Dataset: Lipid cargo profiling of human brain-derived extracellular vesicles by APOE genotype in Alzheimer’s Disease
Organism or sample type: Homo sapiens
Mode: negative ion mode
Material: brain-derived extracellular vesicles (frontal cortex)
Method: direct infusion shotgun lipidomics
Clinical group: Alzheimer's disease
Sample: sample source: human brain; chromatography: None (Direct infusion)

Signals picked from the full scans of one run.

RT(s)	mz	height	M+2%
229	801.567	6.3e4	-
229	781.537	6.2e4	-
229	793.559	5.7e4	-
229	644.961	5.2e4	-
230	668.380	7.7e4	-
230	756.556	7.2e4	-
230	833.649	6.9e4	-
230	859.629	7.5e4	-
230	876.652	7.4e4	-
230	874.675	6.9e4	-
230	881.501	6.7e4	-
230	830.520	6.4e4	-
231	699.480	8.0e4	-
231	880.610	5.9e4	-
232	592.363	6.4e4	-
233	736.488	7.4e4	-
233	801.567	5.8e4	-
235	740.013	6.1e4	-
235	886.943	5.7e4	-
236	805.504	8.6e4	-
236	728.524	7.9e4	-
236	773.554	7.6e4	-
236	908.927	7.2e4	-
236	804.516	7.1e4	-
236	727.493	8.6e4	-
236	916.620	8.4e4	-
236	762.507	7.6e4	-
237	835.647	8.1e4	-
237	722.512	5.9e4	-
238	880.612	8.3e4	-
